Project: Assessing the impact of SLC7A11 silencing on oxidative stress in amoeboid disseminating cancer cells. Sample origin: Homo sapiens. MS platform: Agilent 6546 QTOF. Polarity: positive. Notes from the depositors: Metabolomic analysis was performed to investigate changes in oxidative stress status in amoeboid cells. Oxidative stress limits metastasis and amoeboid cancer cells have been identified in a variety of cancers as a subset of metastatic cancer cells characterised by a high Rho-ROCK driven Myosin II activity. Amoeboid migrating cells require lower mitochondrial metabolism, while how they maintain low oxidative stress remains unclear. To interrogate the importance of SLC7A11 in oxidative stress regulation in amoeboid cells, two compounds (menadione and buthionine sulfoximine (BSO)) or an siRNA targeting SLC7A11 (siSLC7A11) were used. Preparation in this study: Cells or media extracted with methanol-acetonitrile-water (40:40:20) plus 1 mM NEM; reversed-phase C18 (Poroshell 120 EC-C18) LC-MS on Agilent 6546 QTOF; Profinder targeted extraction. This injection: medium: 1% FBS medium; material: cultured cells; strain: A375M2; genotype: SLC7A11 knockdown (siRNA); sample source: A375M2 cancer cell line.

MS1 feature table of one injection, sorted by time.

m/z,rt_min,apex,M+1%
300.175,19.65,6.4e3,-
220.111,19.65,5.9e3,-
175.111,19.65,5.3e3,-
845.514,19.67,6.3e3,47
377.264,19.67,5.8e3,-
209.152,19.68,6.5e3,-
773.358,19.68,6.2e3,-
487.357,19.68,5.7e3,-
367.165,19.68,4.5e3,-
454.290,19.70,9.6e3,32
460.411,19.70,8.0e3,-
476.272,19.72,9.6e3,31
665.557,19.72,6.2e3,-
571.218,19.72,6.1e3,-
539.214,19.72,5.4e3,-
696.684,19.72,4.9e3,-
381.144,19.73,1.0e4,27
451.227,19.73,1.0e4,-
801.491,19.73,9.2e3,42
841.347,19.73,6.3e3,-
365.112,19.73,6.1e3,-
558.269,19.73,6.0e3,-
321.238,19.73,5.6e3,-
879.517,19.75,4.6e3,-
701.311,19.77,1.0e4,48
679.331,19.77,7.8e3,44
753.491,19.77,6.2e3,-
723.294,19.77,4.9e3,-
757.465,19.78,1.4e4,36
479.259,19.80,2.3e4,30
416.262,19.80,1.5e4,34
399.235,19.80,1.4e4,-
458.283,19.80,9.7e3,-
458.354,19.80,6.3e3,-
413.337,19.80,5.2e3,-
479.295,19.80,5.0e3,-
437.190,19.82,1.7e4,25
709.468,19.82,7.9e3,48
262.141,19.82,6.9e3,-
502.288,19.82,5.4e3,-
383.328,19.82,4.9e3,-
546.407,19.82,4.7e3,-
810.600,19.82,4.5e3,-
713.441,19.83,1.9e4,38
526.273,19.83,1.6e4,32
955.423,19.83,1.1e4,-
467.224,19.83,1.1e4,-
565.293,19.83,8.9e3,-
480.304,19.83,5.9e3,-
708.486,19.83,5.2e3,-
680.300,19.83,4.7e3,-
1099.559,19.83,4.6e3,-
1019.603,19.85,2.0e4,71
512.282,19.85,1.4e4,32
225.111,19.85,1.3e4,-
641.557,19.85,8.6e3,42
318.239,19.85,4.6e3,-
925.634,19.85,4.5e3,-
664.458,19.87,8.0e3,45
525.284,19.87,4.6e3,-
669.414,19.88,2.4e4,47
293.173,19.88,1.7e4,-
519.410,19.88,1.3e4,-
665.440,19.88,1.1e4,40
480.402,19.88,8.0e3,-
281.220,19.88,5.3e3,-
565.229,19.90,1.4e4,-
1163.744,19.90,7.6e3,-
593.289,19.92,1.7e4,-
626.392,19.93,1.1e4,-
935.632,19.93,1.0e4,-
